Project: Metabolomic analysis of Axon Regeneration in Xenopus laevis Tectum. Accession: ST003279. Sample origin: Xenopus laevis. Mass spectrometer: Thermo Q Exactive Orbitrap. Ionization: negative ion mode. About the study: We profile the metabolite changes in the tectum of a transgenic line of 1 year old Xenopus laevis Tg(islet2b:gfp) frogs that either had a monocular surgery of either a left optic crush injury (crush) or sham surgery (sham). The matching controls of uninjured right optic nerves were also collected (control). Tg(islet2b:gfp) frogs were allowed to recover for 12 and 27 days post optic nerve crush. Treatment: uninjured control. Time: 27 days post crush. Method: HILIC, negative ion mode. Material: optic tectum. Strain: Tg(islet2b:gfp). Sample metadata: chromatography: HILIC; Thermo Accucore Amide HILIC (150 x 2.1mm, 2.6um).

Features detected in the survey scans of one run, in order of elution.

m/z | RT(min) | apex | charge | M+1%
206.789 | 2.23 | 5.2e3 | - | -
279.056 | 2.23 | 5.2e3 | - | -
194.924 | 2.23 | 5.0e3 | - | -
169.873 | 2.23 | 4.9e3 | - | -
171.870 | 2.23 | 4.9e3 | - | -
204.791 | 2.23 | 4.7e3 | - | -
311.956 | 2.23 | 4.6e3 | - | -
245.752 | 2.23 | 4.3e3 | - | -
143.864 | 2.23 | 4.3e3 | - | -
144.056 | 2.23 | 4.3e3 | - | -
228.799 | 2.23 | 4.2e3 | - | -
472.039 | 2.23 | 4.1e3 | - | -
102.901 | 2.23 | 4.0e3 | - | -
87.720 | 2.23 | 3.7e3 | - | -
124.954 | 2.23 | 3.5e3 | - | -
348.011 | 2.23 | 3.5e3 | - | -
158.072 | 2.23 | 3.5e3 | - | -
156.873 | 2.23 | 3.3e3 | - | -
306.773 | 2.23 | 3.3e3 | - | -
134.046 | 2.23 | 3.2e3 | - | -
105.958 | 2.23 | 3.2e3 | - | -
71.520 | 2.23 | 2.8e3 | - | -
247.850 | 2.23 | 2.7e3 | - | -
272.045 | 2.23 | 2.7e3 | - | -
265.851 | 2.23 | 2.0e3 | - | -
172.083 | 2.24 | 4.1e4 | - | -
344.979 | 2.24 | 3.5e4 | - | -
194.988 | 2.24 | 3.4e4 | - | -
132.864 | 2.24 | 1.1e4 | - | -
231.071 | 2.24 | 1.1e4 | - | -
173.094 | 2.24 | 9.3e3 | - | -
312.973 | 2.24 | 8.0e3 | - | -
423.223 | 2.24 | 5.5e3 | - | -
172.148 | 2.24 | 5.2e3 | - | -
183.920 | 2.24 | 4.8e3 | - | -
789.453 | 2.24 | 4.8e3 | - | -
459.177 | 2.24 | 4.4e3 | - | -
409.192 | 2.24 | 4.0e3 | - | -
379.109 | 2.24 | 3.8e3 | - | -
332.123 | 2.24 | 3.4e3 | - | -
161.865 | 2.24 | 3.4e3 | - | -
230.986 | 2.24 | 3.3e3 | - | -
789.437 | 2.24 | 3.0e3 | - | -
266.071 | 2.24 | 2.8e3 | - | -
382.158 | 2.24 | 2.8e3 | - | -
87.719 | 2.24 | 2.7e3 | - | -
308.998 | 2.24 | 2.6e3 | - | -
116.024 | 2.24 | 2.3e3 | - | -
105.959 | 2.26 | 4.5e4 | - | -
594.323 | 2.26 | 2.3e4 | 1 | 40
259.001 | 2.26 | 1.2e4 | - | -
87.715 | 2.26 | 4.7e3 | - | -
173.083 | 2.26 | 4.2e3 | - | -
107.955 | 2.26 | 3.3e3 | - | -
121.010 | 2.26 | 3.1e3 | - | -
223.002 | 2.26 | 2.6e3 | - | -
68.994 | 2.28 | 6.2e4 | - | -
197.802 | 2.28 | 7.8e3 | - | -
362.970 | 2.28 | 6.7e3 | - | -
438.244 | 2.28 | 5.5e3 | - | -
498.280 | 2.28 | 4.9e3 | - | -
199.800 | 2.28 | 4.4e3 | - | -
261.144 | 2.28 | 3.1e3 | - | -
197.813 | 2.30 | 6.7e3 | - | -
248.973 | 2.30 | 4.6e3 | - | -
195.816 | 2.30 | 4.5e3 | - | -
423.233 | 2.30 | 2.2e3 | - | -
789.406 | 2.31 | 3.8e3 | - | -
168.989 | 2.33 | 4.4e4 | - | -
82.953 | 2.33 | 4.0e4 | - | -
224.803 | 2.33 | 1.6e4 | - | -
84.950 | 2.33 | 1.4e4 | - | -
194.988 | 2.35 | 3.2e4 | - | -
258.985 | 2.35 | 2.4e4 | - | -
113.016 | 2.35 | 2.3e3 | - | -
82.953 | 2.40 | 6.0e4 | - | -
131.035 | 2.40 | 3.2e3 | - | -
90.009 | 2.40 | 2.6e3 | - | -
82.971 | 2.42 | 5.8e4 | - | -
138.859 | 2.42 | 5.7e4 | - | -
107.993 | 2.42 | 2.5e4 | - | -
91.004 | 2.44 | 1.6e4 | - | -
197.816 | 2.44 | 2.2e3 | - | -
288.738 | 2.44 | 2.1e3 | - | -
113.988 | 2.44 | 2.0e3 | - | -
237.795 | 2.45 | 2.4e3 | - | -
87.719 | 2.45 | 2.1e3 | - | -
255.882 | 2.45 | 2.1e3 | - | -
194.988 | 2.47 | 3.1e4 | - | -
172.083 | 2.47 | 3.0e4 | - | -
178.880 | 2.47 | 2.0e4 | - | -
156.056 | 2.47 | 1.6e4 | - | -
158.870 | 2.47 | 1.2e4 | - | -
180.878 | 2.47 | 1.0e4 | - | -
199.810 | 2.47 | 3.5e3 | - | -
212.882 | 2.47 | 2.9e3 | - | -
195.817 | 2.47 | 2.8e3 | - | -
226.824 | 2.47 | 1.9e3 | - | -
91.876 | 2.49 | 2.3e3 | - | -
181.860 | 2.51 | 7.4e3 | - | -
197.803 | 2.51 | 7.3e3 | - | -
239.793 | 2.51 | 2.5e3 | - | -
202.869 | 2.51 | 2.2e3 | - | -
266.798 | 2.51 | 2.0e3 | - | -
189.892 | 2.52 | 2.9e3 | - | -
315.734 | 2.54 | 2.3e3 | - | -
68.994 | 2.56 | 6.0e4 | - | -
164.004 | 2.56 | 5.7e4 | - | -
84.950 | 2.56 | 5.6e4 | - | -
128.959 | 2.56 | 4.8e4 | - | -
196.811 | 2.56 | 4.6e4 | - | -
328.128 | 2.56 | 4.4e4 | 1 | 21
159.869 | 2.56 | 4.4e4 | - | -
180.972 | 2.56 | 4.3e4 | - | -
125.899 | 2.56 | 4.2e4 | - | -
345.184 | 2.56 | 4.2e4 | 1 | 23
144.991 | 2.56 | 3.9e4 | - | -
439.685 | 2.56 | 3.8e4 | - | -
142.896 | 2.56 | 3.8e4 | - | -
107.993 | 2.56 | 3.7e4 | - | -
300.097 | 2.56 | 3.3e4 | 1 | 17
105.959 | 2.56 | 3.1e4 | - | -
224.803 | 2.56 | 3.0e4 | - | -
125.898 | 2.56 | 3.0e4 | - | -
232.109 | 2.56 | 2.9e4 | 1 | 14
138.005 | 2.56 | 2.8e4 | - | -
246.125 | 2.56 | 2.8e4 | - | -
206.013 | 2.56 | 2.7e4 | - | -
260.141 | 2.56 | 2.7e4 | - | -
314.113 | 2.56 | 2.6e4 | 1 | 22
443.679 | 2.56 | 2.5e4 | - | -
309.959 | 2.56 | 2.2e4 | 1 | 11
220.814 | 2.56 | 2.1e4 | - | -
218.817 | 2.56 | 2.0e4 | - | -
201.122 | 2.56 | 1.5e4 | - | -
118.014 | 2.56 | 1.5e4 | - | -
287.078 | 2.56 | 1.4e4 | 1 | 21
127.896 | 2.56 | 1.4e4 | - | -
321.103 | 2.56 | 1.4e4 | - | -
231.071 | 2.56 | 1.4e4 | - | -
102.956 | 2.56 | 1.3e4 | - | -
226.801 | 2.56 | 1.2e4 | - | -
316.948 | 2.56 | 1.2e4 | - | -
298.097 | 2.56 | 1.2e4 | - | -
368.084 | 2.56 | 1.1e4 | - | -
155.970 | 2.56 | 9.4e3 | - | -
433.236 | 2.56 | 9.3e3 | - | -
311.169 | 2.56 | 9.3e3 | - | -
180.812 | 2.56 | 9.0e3 | - | -
249.099 | 2.56 | 8.5e3 | - | -
105.018 | 2.56 | 8.2e3 | - | -
146.907 | 2.56 | 8.1e3 | - | -
518.075 | 2.56 | 7.8e3 | - | -
445.676 | 2.56 | 7.8e3 | - | -
264.136 | 2.56 | 7.6e3 | - | -
165.902 | 2.56 | 7.5e3 | - | -
332.922 | 2.56 | 7.2e3 | - | -
270.065 | 2.56 | 6.9e3 | - | -
199.800 | 2.56 | 6.8e3 | - | -
339.200 | 2.56 | 6.7e3 | - | -
121.912 | 2.56 | 6.6e3 | - | -
236.081 | 2.56 | 5.9e3 | - | -
104.953 | 2.56 | 5.8e3 | - | -
408.179 | 2.56 | 5.5e3 | - | -
309.067 | 2.56 | 5.4e3 | - | -
238.093 | 2.56 | 5.2e3 | - | -
131.035 | 2.56 | 4.9e3 | - | -
395.176 | 2.56 | 4.8e3 | - | -
297.153 | 2.56 | 4.8e3 | - | -
92.927 | 2.56 | 4.5e3 | - | -
157.967 | 2.56 | 4.4e3 | - | -
405.205 | 2.56 | 4.4e3 | - | -
252.014 | 2.56 | 4.3e3 | - | -
254.012 | 2.56 | 4.1e3 | - | -
228.799 | 2.56 | 4.1e3 | - | -
286.741 | 2.56 | 4.1e3 | - | -
432.097 | 2.56 | 4.1e3 | - | -
179.840 | 2.56 | 4.0e3 | - | -
471.710 | 2.56 | 3.9e3 | - | -
141.894 | 2.56 | 3.9e3 | - | -
415.648 | 2.56 | 3.8e3 | - | -
114.016 | 2.56 | 3.7e3 | - | -
130.956 | 2.56 | 3.6e3 | - | -
156.873 | 2.56 | 3.4e3 | - | -
110.933 | 2.56 | 3.0e3 | - | -
454.677 | 2.56 | 2.9e3 | - | -
126.979 | 2.56 | 2.8e3 | - | -
94.003 | 2.56 | 2.8e3 | - | -
71.520 | 2.56 | 2.8e3 | - | -
237.099 | 2.56 | 2.2e3 | - | -
148.007 | 2.58 | 6.2e4 | - | -
255.822 | 2.58 | 5.5e4 | - | -
158.846 | 2.58 | 5.5e4 | - | -
170.870 | 2.58 | 5.2e4 | - | -
186.001 | 2.58 | 4.9e4 | - | -
441.682 | 2.58 | 4.6e4 | - | -
172.867 | 2.58 | 3.4e4 | - | -
209.833 | 2.58 | 3.3e4 | - | -
146.938 | 2.58 | 3.1e4 | - | -
156.056 | 2.58 | 2.7e4 | - | -
